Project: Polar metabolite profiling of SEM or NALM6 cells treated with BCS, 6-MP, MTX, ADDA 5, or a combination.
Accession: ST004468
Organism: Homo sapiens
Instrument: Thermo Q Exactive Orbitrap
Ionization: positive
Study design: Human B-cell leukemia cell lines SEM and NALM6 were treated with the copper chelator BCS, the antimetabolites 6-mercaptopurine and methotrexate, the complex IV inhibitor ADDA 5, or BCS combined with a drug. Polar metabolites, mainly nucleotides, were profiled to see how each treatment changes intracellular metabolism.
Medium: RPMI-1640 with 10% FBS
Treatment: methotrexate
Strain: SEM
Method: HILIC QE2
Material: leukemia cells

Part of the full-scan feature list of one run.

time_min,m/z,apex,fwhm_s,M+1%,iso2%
8.32,186.076,3.9e5,25,-,-
8.32,227.102,3.8e5,12,-,-
8.32,154.050,3.5e5,34,-,-
8.32,88.039,3.5e5,9,-,-
8.32,244.081,3.4e5,7,-,-
8.32,262.103,3.4e5,15,-,-
8.32,186.053,3.3e5,12,-,-
8.32,373.123,2.7e5,13,-,-
8.32,264.107,2.5e5,37,-,-
8.32,347.088,2.4e5,9,-,-
8.32,236.150,2.3e5,9,-,-
8.32,285.094,2.1e5,15,-,-
8.32,257.048,2.1e5,26,-,-
8.32,322.113,1.9e5,18,-,-
8.32,246.097,1.8e5,23,-,-
8.32,221.065,1.8e5,10,-,-
8.32,163.050,1.5e5,15,-,-
8.32,163.133,1.4e5,26,-,-
8.35,305.001,7.4e5,7,-,-
8.35,173.021,7.1e5,7,-,-
8.35,180.087,6.9e5,12,-,-
8.35,199.071,6.2e5,15,-,-
8.35,181.061,3.7e5,25,-,-
8.35,331.044,2.9e5,12,-,-
8.35,334.113,1.9e5,43,-,-
8.35,237.080,1.5e5,22,-,-
8.35,333.059,1.2e5,6,-,-
8.37,192.059,2.2e5,18,-,-
8.37,192.043,2.2e5,19,-,-
8.40,191.164,1.3e5,19,-,-
8.42,85.076,1.4e6,9,-,-
8.42,101.071,1.0e6,6,-,-
8.42,87.092,1.0e6,7,-,-
8.42,112.087,9.0e5,9,-,-
8.42,125.084,8.9e5,10,-,-
8.42,137.082,6.5e5,12,-,-
8.42,73.076,6.5e5,6,-,-
8.42,111.092,6.0e5,16,-,-
8.42,99.055,4.1e5,7,-,-
8.42,114.066,3.9e5,6,-,-
8.42,196.119,3.7e5,9,-,-
8.42,97.076,3.7e5,9,-,-
8.42,110.071,3.3e5,10,-,-
8.42,117.066,3.0e5,10,-,-
8.42,89.071,3.0e5,10,-,-
8.42,167.093,2.8e5,9,-,-
8.42,131.082,2.8e5,9,-,-
8.42,125.082,2.7e5,10,-,-
8.42,155.093,2.6e5,12,-,-
8.42,122.071,2.5e5,10,-,-
8.42,95.060,2.0e5,34,-,-
8.42,197.103,1.7e5,7,-,-
8.42,128.082,1.6e5,9,-,-
8.42,161.092,1.4e5,12,-,-
8.44,354.083,9.1e5,7,-,-
8.44,126.103,5.9e5,13,-,-
8.44,298.093,4.6e5,12,-,-
8.44,364.098,3.8e5,9,-,-
8.44,326.088,3.5e5,13,-,-
8.44,301.102,3.2e5,37,-,-
8.44,370.043,2.9e5,6,-,-
8.44,177.051,2.6e5,10,-,-
8.44,125.035,2.3e5,15,-,-
8.44,282.118,2.1e5,10,-,-
8.44,542.108,1.6e5,12,-,-
8.44,174.088,1.6e5,15,-,-
8.44,472.110,1.5e5,9,-,-
8.44,170.092,1.5e5,10,-,-
8.44,212.103,1.3e5,13,-,-
8.47,190.071,1.3e6,26,-,-
8.47,140.082,1.3e6,9,-,-
8.47,261.071,9.6e5,21,-,-
8.47,163.098,9.0e5,7,-,-
8.47,81.045,8.7e5,7,-,-
8.47,315.080,6.1e5,15,-,-
8.47,666.132,6.0e5,7,-,-
8.47,359.071,5.7e5,12,-,-
8.47,124.092,5.4e5,10,-,-
8.47,124.082,4.6e5,10,-,-
8.47,153.077,4.6e5,9,-,-
8.47,303.049,4.1e5,13,-,-
8.47,463.119,3.4e5,13,-,-
8.47,178.109,3.4e5,10,-,-
8.47,241.082,3.0e5,13,-,-
8.47,410.082,2.9e5,10,-,-
8.47,151.098,2.6e5,12,-,-
8.47,124.081,2.4e5,9,-,-
8.47,138.103,2.3e5,10,-,-
8.47,319.124,1.7e5,15,-,-
8.47,231.050,1.6e5,19,-,-
8.47,361.087,1.6e5,10,-,-
8.47,195.077,1.4e5,18,-,-
8.47,139.098,1.4e5,6,-,-
8.49,357.081,3.9e5,13,-,-
8.52,104.071,1.5e6,19,-,-
8.52,74.096,9.5e5,34,-,-
8.52,84.044,7.9e5,32,-,-
8.52,195.061,2.7e5,19,-,-
8.52,178.035,1.8e5,26,-,-
8.54,103.087,6.3e5,13,-,-
